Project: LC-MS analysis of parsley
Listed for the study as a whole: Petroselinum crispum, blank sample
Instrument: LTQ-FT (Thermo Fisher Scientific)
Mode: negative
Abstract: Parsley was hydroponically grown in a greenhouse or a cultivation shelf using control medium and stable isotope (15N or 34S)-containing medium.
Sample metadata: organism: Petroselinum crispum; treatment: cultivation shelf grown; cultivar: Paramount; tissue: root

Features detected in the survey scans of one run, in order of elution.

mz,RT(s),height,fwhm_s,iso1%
645.276,3676,1.6e4,18,40
580.233,3681,5.1e4,18,28
794.274,3681,1.6e4,25,37
679.265,3686,1.3e4,15,32
723.273,3689,1.6e4,17,55
793.437,3691,3.0e4,15,43
839.443,3691,1.8e4,17,52
739.268,3691,1.3e4,22,42
697.286,3694,2.6e4,19,36
484.201,3701,2.4e4,22,28
780.295,3706,4.0e4,15,34
668.285,3708,2.8e4,17,30
624.259,3713,1.7e4,17,33
181.071,3723,2.1e4,30,-
1361.543,3725,4.0e4,12,65
586.221,3725,1.6e4,33,-
1183.404,3727,3.2e4,28,54
1129.416,3730,4.6e4,18,74
1124.129,3730,3.4e4,21,-
1246.016,3730,2.1e4,9,-
225.904,3730,1.7e4,18,-
502.503,3730,1.5e4,18,-
449.944,3730,1.4e4,18,-
564.092,3730,1.4e4,18,60
306.072,3730,1.2e4,18,-
1129.367,3730,1.2e4,18,-
564.383,3730,1.2e4,21,-
843.105,3732,6.1e4,17,-
564.215,3732,6.0e4,17,38
964.837,3732,5.8e4,17,-
962.256,3732,5.1e4,17,-
967.432,3732,4.4e4,17,-
959.689,3732,4.1e4,17,-
673.226,3732,3.6e4,18,-
1120.626,3732,3.5e4,21,-
272.089,3732,3.4e4,23,-
563.838,3732,3.3e4,18,-
564.257,3732,3.1e4,23,-
552.751,3732,2.8e4,18,-
671.969,3732,2.8e4,17,-
847.076,3732,2.6e4,17,-
846.080,3732,2.6e4,18,-
1122.375,3732,2.5e4,21,-
564.277,3732,2.4e4,17,-
839.172,3732,2.4e4,18,-
1412.542,3732,2.3e4,14,101
482.104,3732,2.2e4,18,-
613.696,3732,2.2e4,18,-
1125.889,3732,2.1e4,21,-
479.853,3732,2.1e4,18,-
480.494,3732,2.1e4,17,-
789.636,3732,2.1e4,25,-
966.133,3732,1.9e4,18,-
564.201,3732,1.8e4,17,50
345.470,3732,1.8e4,14,-
480.173,3732,1.7e4,18,-
564.265,3732,1.7e4,23,-
368.500,3732,1.7e4,17,-
921.223,3732,1.7e4,21,-
751.779,3732,1.6e4,17,-
564.205,3732,1.6e4,21,56
325.149,3732,1.6e4,16,-
960.970,3732,1.3e4,21,-
567.203,3732,1.3e4,17,-
519.215,3735,6.0e4,18,27
517.720,3735,5.6e4,18,-
562.956,3735,5.3e4,18,-
562.076,3735,5.2e4,18,-
614.745,3735,5.2e4,17,-
750.211,3735,5.0e4,18,-
516.976,3735,4.7e4,18,-
612.651,3735,4.6e4,18,-
747.095,3735,4.3e4,17,-
677.028,3735,3.9e4,18,-
561.199,3735,3.8e4,18,-
748.650,3735,3.8e4,17,-
112.849,3735,3.8e4,18,-
614.157,3735,3.7e4,21,-
560.325,3735,3.3e4,18,-
675.756,3735,3.3e4,18,-
610.571,3735,3.1e4,18,-
481.137,3735,3.1e4,18,-
518.467,3735,3.1e4,18,-
690.930,3735,3.0e4,21,-
1127.653,3735,2.7e4,21,-
518.841,3735,2.6e4,17,-
1354.020,3735,2.5e4,14,-
483.725,3735,2.4e4,17,-
1348.940,3735,2.3e4,14,-
1129.389,3735,2.3e4,18,-
615.797,3735,2.3e4,17,-
845.087,3735,2.1e4,18,-
1381.811,3735,2.0e4,18,-
483.075,3735,2.0e4,18,-
520.718,3735,1.9e4,18,-
1343.902,3735,1.9e4,18,-
562.516,3735,1.8e4,16,-
518.093,3735,1.8e4,17,-
519.590,3735,1.8e4,18,83
1412.508,3735,1.7e4,10,-
674.488,3735,1.7e4,18,-
1129.559,3735,1.7e4,18,49
560.762,3735,1.7e4,18,-
559.453,3735,1.7e4,18,-
450.508,3735,1.6e4,18,-
841.134,3735,1.6e4,17,-
840.152,3735,1.6e4,17,-
519.966,3735,1.5e4,17,-
1156.946,3735,1.5e4,18,-
1129.588,3735,1.5e4,14,45
566.608,3735,1.4e4,18,-
516.234,3735,1.4e4,21,-
520.341,3735,1.4e4,18,55
450.790,3735,1.2e4,17,-
480.815,3735,1.2e4,21,-
552.742,3737,3.4e4,23,-
1105.456,3737,2.1e4,21,-
564.193,3737,1.7e4,17,-
345.463,3737,1.7e4,18,-
368.495,3737,1.5e4,21,-
481.781,3737,1.5e4,17,-
526.212,3737,1.4e4,25,-
516.729,3737,1.3e4,18,-
559.889,3737,1.2e4,17,-
614.168,3740,3.1e4,18,-
1345.548,3740,2.6e4,8,-
345.473,3740,1.3e4,18,-
181.072,3742,2.8e4,60,-
1182.397,3742,2.3e4,25,-
1151.469,3742,2.1e4,23,60
1167.440,3742,2.0e4,16,77
664.164,3746,1.4e4,33,-
678.183,3753,4.5e4,17,25
592.270,3753,1.4e4,15,35
561.292,3758,2.2e4,17,25
739.268,3760,1.8e4,17,-
606.249,3760,1.6e4,17,26
578.254,3762,1.9e4,15,27
652.290,3765,2.1e4,15,35
611.282,3770,1.4e4,18,32
794.274,3775,3.1e4,18,39
626.275,3785,2.4e4,18,30
403.224,3798,6.4e4,18,18
832.380,3798,1.5e4,15,45
660.307,3803,3.0e4,18,33
608.265,3803,2.6e4,18,29
649.140,3803,1.4e4,310,-
739.268,3808,4.8e4,18,36
526.212,3808,1.6e4,38,37
699.302,3810,1.6e4,18,42
723.273,3813,6.1e4,15,33
809.433,3816,1.5e4,15,47
709.312,3816,1.3e4,30,37
580.270,3818,2.5e4,15,27
607.251,3818,1.5e4,26,28
814.300,3818,1.4e4,41,35
722.259,3821,1.8e4,18,-
626.275,3826,1.4e4,20,35
181.072,3828,1.8e4,69,-
403.224,3841,1.8e4,26,23
657.197,3849,2.2e4,26,35
622.280,3857,5.5e4,15,27
575.225,3859,1.8e4,23,29
568.270,3867,1.7e4,15,25
723.273,3874,5.1e4,17,34
606.249,3874,1.2e4,17,36
181.071,3884,1.8e4,75,-
1018.484,3886,4.7e4,17,51
991.466,3888,3.7e4,17,65
1089.513,3888,1.8e4,19,57
449.229,3888,1.3e4,17,-
678.183,3904,2.2e4,28,26
636.259,3919,5.3e4,18,27
548.244,3919,1.2e4,21,22
723.273,3927,1.5e4,18,36
562.223,3932,2.4e4,18,28
181.071,3932,1.6e4,64,-
441.195,3940,4.7e4,20,27
485.185,3940,3.6e4,18,24
564.238,3942,5.2e4,20,27
575.225,3942,1.5e4,31,40
449.229,3952,2.4e4,21,26
832.380,3955,1.6e4,15,47
626.275,3960,1.3e4,15,32
668.285,3963,5.4e4,15,29
309.044,3968,2.0e4,28,14
925.480,3968,1.9e4,18,51
859.281,3973,7.1e4,15,47
551.192,3978,1.4e4,23,29
564.238,3983,5.7e4,51,28
636.259,3988,5.8e4,15,29
594.249,3988,1.7e4,38,-
714.342,3998,1.3e4,41,36
779.421,4003,1.3e4,18,48
475.317,4006,2.4e4,18,29
689.223,4014,1.4e4,18,43
280.983,4019,4.1e4,13,5
534.228,4019,1.9e4,16,31
181.071,4019,1.7e4,67,-
736.275,4027,1.9e4,18,39
181.071,4029,1.8e4,56,-
344.979,4032,4.2e4,35,9
280.983,4034,6.4e4,27,5
594.249,4034,3.1e4,22,35
403.224,4034,1.3e4,20,22
1265.613,4049,3.5e4,15,71
630.285,4049,2.5e4,18,31
635.300,4049,1.5e4,15,17
1105.408,4057,4.1e4,31,-
1010.331,4059,4.6e4,21,51
518.233,4059,1.8e4,21,31
562.223,4062,7.0e4,18,27
619.280,4067,5.0e4,18,27
1106.412,4067,2.7e4,31,36
405.239,4072,3.3e4,20,24
431.219,4075,1.4e4,20,20
621.230,4077,1.5e4,15,27
607.214,4077,1.4e4,23,34
680.249,4080,2.3e4,18,37
591.219,4080,1.6e4,25,30
971.486,4092,3.3e4,19,57
754.250,4094,1.5e4,22,44
661.184,4097,3.7e4,20,36
1039.325,4097,1.5e4,18,54
575.280,4114,2.0e4,15,38
702.282,4122,2.2e4,18,39
689.223,4135,1.5e4,18,38
577.240,4140,4.6e4,18,32
895.469,4150,1.9e4,18,51
625.207,4156,1.6e4,18,45
710.295,4171,7.2e4,20,33
609.266,4176,1.3e4,20,35
652.291,4186,1.6e4,18,26
1265.614,4191,4.5e4,15,72
181.071,4191,2.1e4,61,-
635.301,4191,2.0e4,15,15
630.286,4194,4.3e4,20,34
923.314,4199,5.1e4,19,49
1181.555,4203,7.0e4,11,64
548.219,4208,2.1e4,23,53
1122.375,4210,1.8e4,21,-
1127.654,4210,1.7e4,23,-
648.169,4210,1.6e4,30,-
747.095,4212,2.5e4,18,-
109.650,4212,2.5e4,13,-
561.199,4212,2.3e4,21,-
748.649,4212,2.3e4,18,-
1120.626,4212,2.2e4,21,-
1119.480,4212,2.1e4,26,-
288.066,4212,2.1e4,23,-
614.172,4212,1.8e4,21,-
690.942,4212,1.7e4,16,-
552.755,4212,1.3e4,23,-
1372.129,4214,5.4e4,14,134
843.105,4214,3.6e4,21,-
964.837,4214,3.6e4,21,-
519.215,4214,3.5e4,21,25
517.720,4214,3.4e4,21,-
962.256,4214,3.3e4,21,-
562.956,4214,3.2e4,21,-
614.745,4214,2.9e4,21,-
516.976,4214,2.9e4,21,-
562.076,4214,2.9e4,21,-
750.211,4214,2.8e4,21,-
612.651,4214,2.7e4,21,-
967.433,4214,2.7e4,21,-
272.089,4214,2.4e4,23,-
959.688,4214,2.3e4,21,-
677.028,4214,2.2e4,21,-
481.136,4214,2.1e4,21,-
675.756,4214,2.1e4,18,-
1124.129,4214,2.0e4,23,-
673.226,4214,2.0e4,21,-
518.466,4214,1.9e4,21,-
563.839,4214,1.9e4,21,-
560.325,4214,1.9e4,23,-
847.077,4214,1.8e4,18,-
219.506,4214,1.7e4,14,-
846.081,4214,1.6e4,21,-
610.570,4214,1.6e4,21,-
518.840,4214,1.5e4,21,54
613.696,4214,1.5e4,21,-
839.170,4214,1.5e4,21,-
483.725,4214,1.5e4,21,-
479.853,4214,1.4e4,18,-
483.075,4214,1.4e4,18,-
520.719,4214,1.3e4,18,-
559.453,4214,1.3e4,21,-
518.093,4214,1.2e4,21,-
1097.407,4217,1.7e4,16,78
548.207,4217,1.5e4,16,33
1343.901,4217,1.5e4,18,-
1348.942,4217,1.4e4,16,-
615.798,4217,1.3e4,21,-
671.968,4217,1.3e4,23,-
674.489,4217,1.2e4,21,-
562.224,4219,2.9e4,17,28
1135.450,4222,2.0e4,26,66
181.072,4222,2.0e4,96,-
611.240,4222,1.7e4,26,-
1120.484,4222,1.4e4,26,-
254.078,4222,1.3e4,21,-
1151.415,4224,3.6e4,26,45
1150.409,4224,1.9e4,28,-
449.230,4229,1.4e4,14,-
1195.570,4231,2.6e4,15,74
641.203,4249,3.5e4,23,34
575.280,4264,1.8e4,18,31
501.155,4272,1.7e4,18,27
547.161,4274,1.4e4,18,32
181.071,4279,1.7e4,53,-
594.249,4282,4.9e4,36,28
630.285,4282,1.7e4,53,36
181.072,4287,1.3e4,33,-
775.464,4289,2.2e4,15,46
1087.398,4292,1.3e4,51,65
491.222,4295,6.5e4,18,24
1063.597,4295,1.5e4,13,52
675.359,4297,1.9e4,18,33
589.295,4300,2.7e4,18,35
577.240,4307,1.4e4,18,27
449.229,4313,2.5e4,20,24
560.243,4318,3.2e4,18,27
181.071,4318,1.5e4,18,-
387.229,4323,5.0e4,20,23
401.208,4335,1.6e4,28,20
388.213,4335,1.4e4,18,26
181.071,4346,1.6e4,54,-
952.474,4346,1.4e4,18,52
405.239,4359,3.5e4,20,21
531.281,4366,2.1e4,17,28
181.071,4366,1.5e4,31,10
953.323,4371,1.5e4,17,47
721.364,4381,3.2e4,17,32
606.285,4383,2.4e4,16,27
641.202,4383,2.3e4,18,39
687.207,4383,1.9e4,18,33
1122.373,4383,1.3e4,25,-
843.105,4385,2.4e4,32,54
562.957,4385,2.3e4,32,-
287.048,4385,2.0e4,32,-
854.145,4388,3.4e4,18,47
519.215,4388,2.5e4,29,24
750.212,4388,2.2e4,27,-
614.746,4388,2.2e4,32,-
297.077,4388,2.1e4,25,-
677.030,4388,1.7e4,29,-
747.093,4388,1.7e4,29,-
748.649,4388,1.7e4,29,-
560.323,4388,1.6e4,29,-
614.197,4388,1.5e4,13,-
690.969,4388,1.5e4,13,-
673.225,4388,1.5e4,32,-
675.757,4388,1.5e4,29,-
610.568,4388,1.4e4,32,-
518.466,4388,1.3e4,32,-
552.777,4388,1.3e4,23,-
380.114,4388,1.3e4,27,-
517.719,4390,2.6e4,32,-
962.255,4390,2.4e4,32,-
964.838,4390,2.4e4,32,-
562.076,4390,2.3e4,32,-
516.974,4390,2.1e4,29,-
612.650,4390,2.0e4,29,-
561.199,4390,1.9e4,29,-
967.436,4390,1.9e4,32,-
959.685,4390,1.7e4,32,-
563.840,4390,1.5e4,32,-
481.136,4390,1.4e4,29,-
1120.623,4392,1.8e4,27,-
1124.129,4392,1.7e4,32,-
1127.656,4392,1.5e4,25,-
653.286,4396,2.0e4,13,39
357.218,4398,2.5e4,16,23
644.300,4423,2.7e4,18,38
474.262,4425,1.2e4,18,19
251.071,4430,5.5e4,44,-
824.415,4430,2.7e4,18,53
181.071,4433,1.5e4,35,-
630.285,4443,1.9e4,31,36
955.318,4446,1.9e4,15,56
811.486,4451,4.3e4,18,49
768.425,4456,1.7e4,15,41
362.179,4461,3.4e4,21,24
937.307,4472,6.1e4,15,-
697.228,4472,5.5e4,18,36
618.249,4474,2.6e4,18,30
181.071,4482,1.5e4,17,-
905.303,4487,3.8e4,37,49
357.218,4492,4.5e4,22,20
938.311,4496,3.5e4,19,34
394.976,4499,5.9e4,34,7
251.071,4499,1.3e4,51,17
594.255,4501,5.6e4,22,29
479.192,4501,2.3e4,24,-
564.238,4501,2.2e4,22,25
867.381,4504,3.3e4,17,55
175.024,4504,1.4e4,17,10
763.427,4513,5.4e4,19,45
181.071,4513,1.5e4,101,-
